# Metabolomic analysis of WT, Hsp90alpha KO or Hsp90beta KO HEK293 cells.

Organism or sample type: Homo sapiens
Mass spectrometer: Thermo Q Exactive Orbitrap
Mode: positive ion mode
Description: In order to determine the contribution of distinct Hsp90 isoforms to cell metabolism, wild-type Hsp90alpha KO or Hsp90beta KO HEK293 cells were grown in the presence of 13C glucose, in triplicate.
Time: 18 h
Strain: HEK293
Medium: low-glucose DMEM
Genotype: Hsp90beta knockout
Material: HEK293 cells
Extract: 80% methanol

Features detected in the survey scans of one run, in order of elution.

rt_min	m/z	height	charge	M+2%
9.39	285.043	2.7e4	-	-
9.39	166.047	2.5e4	-	-
9.39	256.090	2.4e4	-	-
9.41	291.063	6.9e4	-	-
9.41	261.144	5.8e4	-	-
9.41	290.159	5.1e4	-	-
9.41	234.108	5.0e4	-	-
9.41	279.038	4.4e4	-	-
9.41	307.041	4.3e4	-	-
9.41	350.154	3.3e4	-	-
9.41	209.073	2.4e4	-	-
9.41	89.115	2.3e4	-	-
9.41	183.975	2.3e4	-	-
9.43	269.081	2.1e5	1	15
9.43	326.085	1.1e5	-	-
9.43	229.118	1.0e5	-	-
9.43	285.058	1.0e5	-	-
9.43	198.089	9.4e4	-	-
9.43	263.061	9.0e4	-	-
9.43	142.948	8.5e4	-	-
9.43	375.198	6.3e4	-	-
9.43	147.022	5.0e4	-	-
9.43	172.097	2.4e4	-	-
9.43	251.185	2.4e4	-	-
9.43	310.107	2.3e4	-	-
9.46	164.930	4.9e4	-	-
9.46	320.065	4.7e4	-	-
9.46	168.123	3.3e4	-	-
9.46	169.097	2.8e4	-	-
9.46	786.162	2.7e4	-	-
9.46	113.034	2.5e4	-	-
9.48	114.055	6.9e4	-	-
9.48	362.094	6.5e4	-	-
9.48	235.080	3.6e4	-	-
9.48	219.134	3.2e4	-	-
9.48	467.119	3.1e4	-	-
9.48	138.102	2.9e4	-	-
9.48	277.064	2.3e4	-	-
9.50	213.098	1.4e5	-	-
9.50	338.050	6.5e4	-	-
9.50	255.082	5.8e4	-	-
9.50	365.069	4.0e4	-	-
9.50	216.033	3.9e4	-	-
9.50	308.091	3.7e4	-	-
9.50	286.139	3.1e4	-	-
9.50	228.072	3.0e4	-	-
9.50	224.058	2.7e4	-	-
9.52	356.078	8.5e4	-	-
9.52	340.100	7.3e4	-	-
9.52	271.060	6.4e4	-	-
9.52	277.075	5.7e4	-	-
9.52	176.029	5.7e4	-	-
9.52	194.085	4.6e4	-	-
9.52	236.049	3.7e4	-	-
9.54	296.065	2.3e5	-	-
9.54	283.102	1.6e5	-	-
9.54	714.795	1.1e5	-	-
9.54	87.079	1.0e5	-	-
9.54	406.318	7.9e4	-	-
9.54	221.018	7.6e4	-	-
9.54	433.143	6.5e4	-	-
9.54	307.098	6.2e4	-	-
9.54	156.113	5.2e4	-	-
9.54	410.176	4.2e4	-	-
9.54	79.926	3.7e4	-	-
9.56	515.212	2.2e5	1	-
9.56	537.194	1.8e5	-	-
9.56	307.110	1.6e5	-	-
9.56	136.089	1.2e5	-	-
9.56	668.263	1.0e5	-	-
9.56	285.115	6.1e4	-	-
9.56	485.758	6.0e4	-	-
9.56	293.053	2.6e4	-	-
9.58	255.093	1.1e5	-	-
9.58	253.061	6.7e4	-	-
9.58	170.096	6.6e4	-	-
9.60	673.300	2.0e5	1	-
9.60	345.136	7.2e4	-	-
9.60	259.107	6.7e4	-	-
9.60	361.113	3.3e4	-	-
9.62	271.071	1.5e5	-	-
9.62	80.028	1.2e5	-	-
9.62	392.189	1.2e5	-	-
9.62	804.369	9.9e4	-	-
9.62	416.184	9.5e4	-	-
9.62	432.162	7.2e4	-	-
9.62	79.927	3.4e4	-	-
9.62	392.287	3.4e4	-	-
9.62	177.425	3.3e4	-	-
9.64	134.083	2.5e5	-	-
9.64	714.824	2.4e5	-	-
9.64	132.062	2.3e5	-	-
9.64	249.155	1.9e5	-	-
9.64	406.304	1.5e5	-	-
9.64	743.870	1.0e5	-	-
9.64	132.108	9.0e4	-	-
9.64	80.790	6.7e4	-	-
9.64	80.180	3.1e4	-	-
9.66	787.422	2.7e5	1	-
9.66	714.763	1.6e5	-	-
9.66	131.084	1.2e5	-	-
9.66	782.387	9.7e4	-	-
9.66	732.878	9.5e4	-	-
9.66	940.474	7.7e4	-	-
9.68	133.061	2.0e5	-	-
9.68	798.412	1.3e5	2	-
9.68	473.192	1.2e5	-	-
9.68	612.800	8.0e4	-	-
9.68	678.835	4.3e4	-	-
9.68	795.892	4.2e4	-	-
9.68	104.284	4.0e4	-	-
9.70	87.079	2.1e5	-	-
9.70	563.231	1.1e5	-	-
9.70	404.173	1.1e5	-	-
9.70	863.946	9.9e4	-	-
9.70	80.788	6.5e4	-	-
9.72	79.178	2.3e5	-	-
9.72	177.074	1.2e5	-	-
9.72	190.130	1.2e5	-	-
9.72	107.070	8.8e4	-	-
9.72	80.790	8.4e4	-	-
9.72	548.271	5.6e4	-	-
9.72	806.890	4.7e4	-	-
9.72	675.326	4.5e4	-	-
9.72	104.286	3.8e4	-	-
9.74	420.150	1.9e5	-	-
9.74	438.179	1.3e5	-	-
9.74	522.274	1.1e5	-	-
9.74	406.293	9.0e4	-	-
9.74	80.787	4.2e4	-	-
9.76	131.870	9.4e4	-	-
9.76	120.056	7.2e4	-	-
9.76	125.107	5.3e4	-	-
9.76	364.117	4.5e4	-	-
9.76	330.108	4.4e4	-	-
9.78	127.086	1.4e5	-	-
9.78	143.081	1.2e5	-	-
9.78	392.162	1.1e5	-	-
9.78	430.122	4.7e4	-	-
9.80	72.055	2.0e5	-	-
9.80	295.098	1.9e5	-	-
9.80	120.059	1.4e5	-	-
9.80	331.110	1.1e5	-	-
9.80	291.639	1.1e5	-	-
9.80	406.316	1.1e5	-	-
9.80	212.185	1.0e5	-	-
9.80	408.140	9.8e4	-	-
9.80	173.030	9.1e4	-	-
9.80	166.052	8.9e4	-	-
9.80	130.063	8.6e4	-	-
9.80	100.483	4.8e4	-	-
9.80	300.645	4.5e4	-	-
9.80	217.129	4.0e4	-	-
9.80	414.144	3.9e4	-	-
9.80	337.091	3.6e4	-	-
9.82	156.069	2.9e5	-	-
9.82	230.045	2.7e5	-	-
9.82	272.017	1.3e5	-	-
9.82	259.060	1.1e5	-	-
9.82	96.044	1.0e5	-	-
9.82	210.089	4.2e4	-	-
9.82	98.060	3.5e4	-	-
9.84	132.091	2.6e5	-	-
9.84	214.067	2.5e5	-	-
9.84	113.215	2.2e5	-	-
9.84	121.062	2.0e5	-	-
9.84	305.069	1.8e5	-	-
9.84	168.077	1.8e5	-	-
9.84	309.127	1.8e5	-	-
9.84	402.133	1.6e5	-	-
9.84	261.093	1.4e5	-	-
9.84	299.052	1.4e5	-	-
9.84	284.135	1.3e5	-	-
9.84	204.098	1.2e5	-	-
9.84	144.982	1.0e5	-	-
9.84	367.065	8.3e4	-	-
9.84	82.052	5.6e4	-	-
9.84	97.780	3.4e4	-	-
9.86	318.097	2.5e5	-	-
9.86	174.063	1.4e5	-	-
9.86	103.633	1.4e5	-	-
9.86	124.189	1.3e5	-	-
9.86	140.739	1.0e5	-	-
9.86	146.165	7.9e4	-	-
9.86	375.047	7.8e4	-	-
9.86	582.272	7.8e4	-	-
9.86	109.621	7.4e4	-	-
9.86	277.070	7.1e4	-	-
9.86	329.218	4.5e4	-	-
9.86	283.075	4.3e4	-	-
9.86	265.111	4.2e4	-	-
9.86	237.065	3.7e4	-	-
9.86	507.905	3.4e4	-	-
9.86	440.092	3.3e4	-	-
9.86	79.228	3.0e4	-	-
9.88	234.077	2.5e5	-	-
9.88	103.058	1.4e5	-	-
9.88	142.948	1.4e5	-	-
9.88	115.087	1.4e5	-	-
9.88	226.079	1.2e5	-	-
9.88	274.071	1.0e5	-	-
9.88	418.110	9.1e4	-	-
9.88	97.076	8.1e4	-	-
9.88	333.127	7.4e4	-	-
9.88	182.031	7.3e4	-	-
9.88	126.066	6.4e4	-	-
9.88	424.115	6.1e4	-	-
9.88	405.208	6.0e4	-	-
9.88	199.056	5.5e4	-	-
9.88	162.210	5.3e4	-	-
9.88	258.095	5.2e4	-	-
9.90	262.128	2.2e5	-	-
9.90	147.113	1.6e5	-	-
9.90	194.032	1.1e5	-	-
9.90	202.056	8.9e4	-	-
9.90	247.128	7.5e4	-	-
9.90	213.142	6.8e4	-	-
9.90	116.143	6.6e4	-	-
9.90	246.144	6.2e4	-	-
9.90	121.071	5.9e4	-	-
9.90	187.265	5.6e4	-	-
9.90	126.127	4.8e4	-	-
9.90	209.072	3.1e4	-	-
9.92	267.032	2.6e5	-	-
9.92	174.160	8.7e4	-	-
9.92	335.094	8.7e4	-	-
9.92	311.146	8.7e4	-	-
9.92	273.036	8.6e4	-	-
9.92	91.052	7.0e4	-	-
9.92	194.117	6.9e4	-	-
9.92	98.123	6.6e4	-	-
9.92	289.014	6.1e4	-	-
9.92	146.980	6.0e4	-	-
9.92	139.018	6.0e4	-	-
9.92	400.109	5.8e4	-	-
9.92	285.059	4.6e4	-	-
9.92	164.091	3.6e4	-	-
9.92	507.928	2.8e4	-	-
9.92	211.098	2.6e4	-	-
9.92	360.074	2.5e4	-	-
9.92	193.082	2.4e4	-	-
9.94	156.085	1.5e5	-	-
9.94	156.066	1.0e5	-	-
9.94	124.039	7.4e4	-	-
9.94	285.013	6.6e4	-	-
9.94	109.084	6.4e4	-	-
9.94	330.073	6.0e4	-	-
9.94	253.051	4.5e4	-	-
9.94	321.016	4.4e4	-	-
9.94	135.055	4.3e4	-	-
9.94	248.055	3.1e4	-	-
9.94	404.062	3.0e4	-	-
9.94	90.357	2.5e4	-	-
9.96	251.054	2.3e5	-	-
9.96	250.067	1.4e5	-	-
9.96	153.991	1.3e5	-	-
9.96	138.066	1.2e5	-	-
9.96	253.077	1.1e5	-	-
9.96	377.203	9.8e4	-	-
9.96	515.089	9.8e4	-	-
9.96	272.049	9.5e4	-	-
9.96	366.070	9.3e4	-	-
9.96	263.010	7.6e4	-	-
9.96	537.071	7.2e4	-	-
9.96	139.050	6.8e4	-	-
9.96	440.142	6.6e4	-	-
9.96	171.095	6.1e4	-	-
9.96	262.998	6.0e4	-	-
9.96	175.119	5.4e4	-	-
9.96	275.059	5.4e4	-	-
9.96	429.158	4.7e4	-	-
9.96	124.076	4.0e4	-	-
9.98	173.021	1.9e5	-	-
9.98	196.064	1.4e5	-	-
9.98	182.081	8.7e4	-	-
9.98	282.042	8.1e4	-	-
9.98	154.097	8.1e4	-	-
9.98	241.016	7.2e4	-	-
9.98	140.010	6.7e4	-	-
9.98	350.035	5.4e4	-	-
9.98	300.987	5.2e4	-	-
9.98	240.084	5.1e4	-	-
9.98	298.020	4.9e4	-	-
9.98	305.172	4.8e4	-	-
9.98	97.040	4.8e4	-	-
9.98	104.992	4.5e4	-	-
9.98	438.018	4.4e4	-	-
9.98	134.091	4.0e4	-	-
9.98	186.185	3.8e4	-	-
9.98	106.935	3.6e4	-	-
10.00	169.986	2.3e5	-	-
10.00	163.071	8.7e4	-	-
10.00	189.123	8.4e4	-	-
10.00	416.035	8.4e4	-	-
10.00	385.128	8.2e4	-	-
10.00	230.186	7.6e4	-	-
10.00	394.054	7.3e4	-	-
10.00	128.082	7.0e4	-	-
10.00	195.088	6.9e4	-	-
10.00	156.088	5.9e4	-	-
10.00	138.091	5.7e4	-	-
10.00	144.065	5.6e4	-	-
10.00	112.050	5.2e4	-	-
10.00	211.012	5.0e4	-	-
10.00	541.050	5.0e4	-	-
10.00	376.068	4.8e4	-	-
10.00	392.046	4.6e4	-	-
10.00	145.097	4.6e4	-	-
10.00	366.013	4.5e4	-	-
10.00	272.171	3.7e4	-	-
10.00	94.065	3.5e4	-	-
10.00	359.087	3.4e4	-	-
10.02	304.161	1.3e5	-	-
10.02	257.023	1.3e5	-	-
10.02	244.165	1.0e5	-	-
10.02	366.043	9.3e4	-	-
10.02	382.008	7.9e4	-	-
10.02	481.092	7.5e4	-	-
10.02	519.069	6.7e4	-	-
10.02	310.120	5.7e4	-	-
10.02	366.030	5.7e4	-	-
10.02	230.027	5.3e4	-	-
10.02	167.081	4.5e4	-	-
10.02	236.113	4.5e4	-	-
10.02	267.049	3.8e4	-	-
10.02	420.259	3.7e4	-	-
10.02	130.161	3.5e4	-	-
10.02	140.082	3.2e4	-	-
10.04	382.037	2.7e5	-	-
10.04	469.075	2.0e5	-	-
10.04	84.044	1.9e5	-	-
10.04	219.046	1.0e5	-	-
10.04	365.105	9.1e4	-	-
10.04	176.037	7.8e4	-	-
10.04	420.014	7.4e4	-	-
10.04	606.106	7.1e4	-	-
10.04	404.019	7.0e4	-	-
10.04	731.120	6.7e4	-	-
10.04	344.061	6.0e4	-	-
10.04	166.054	5.0e4	-	-
10.04	594.116	4.9e4	-	-
10.04	111.024	4.4e4	-	-
10.04	98.984	4.4e4	-	-
10.04	150.000	4.3e4	-	-
10.04	246.181	4.2e4	-	-
10.04	164.143	3.9e4	-	-
10.04	471.071	3.8e4	-	-
10.04	193.064	3.8e4	-	-
10.04	76.076	3.4e4	-	-
10.04	214.049	3.4e4	-	-
10.04	183.061	3.3e4	-	-
10.06	360.055	1.9e5	-	-
10.06	594.089	1.7e5	-	-
10.06	507.054	1.6e5	-	-
10.06	111.026	9.8e4	-	-
10.06	398.003	9.5e4	-	-
10.06	151.053	8.0e4	-	-
10.06	644.083	7.1e4	-	-
10.06	741.086	6.7e4	-	-
10.06	136.112	5.8e4	-	-
10.06	124.024	5.3e4	-	-
10.06	152.082	4.7e4	-	-
10.06	223.058	4.6e4	-	-
10.06	681.155	4.3e4	-	-
10.06	126.074	4.2e4	-	-
10.06	127.050	4.0e4	-	-
10.06	513.125	3.8e4	-	-
10.06	159.157	3.6e4	-	-
10.06	228.232	3.2e4	-	-
10.06	279.118	3.1e4	-	-
10.08	757.081	2.0e5	-	-
10.08	447.121	1.0e5	-	-
10.08	400.028	6.3e4	-	-
10.08	144.138	5.9e4	-	-
10.08	795.058	5.8e4	-	-
10.08	128.143	5.2e4	-	-
10.08	247.075	4.8e4	-	-
10.08	155.081	4.4e4	-	-
10.08	151.086	4.3e4	-	-
10.08	138.579	4.0e4	-	-
10.08	202.122	4.0e4	-	-
10.08	237.196	4.0e4	-	-
10.08	372.072	3.5e4	-	-
10.08	168.065	3.4e4	-	-
10.08	193.143	3.2e4	-	-
10.08	186.034	3.0e4	-	-
10.10	495.109	2.3e5	-	-
10.10	860.113	1.7e5	-	-
10.10	697.149	1.0e5	-	-
10.10	745.137	1.0e5	-	-
10.10	985.128	9.6e4	-	-
10.10	822.163	5.6e4	-	-
10.10	172.097	5.5e4	-	-
10.10	152.070	5.4e4	-	-
10.10	117.102	5.2e4	-	-
10.10	128.107	5.2e4	-	-
10.10	531.120	4.9e4	-	-
10.10	139.086	4.8e4	-	-
10.10	110.060	4.4e4	-	-
10.10	572.135	3.9e4	-	-
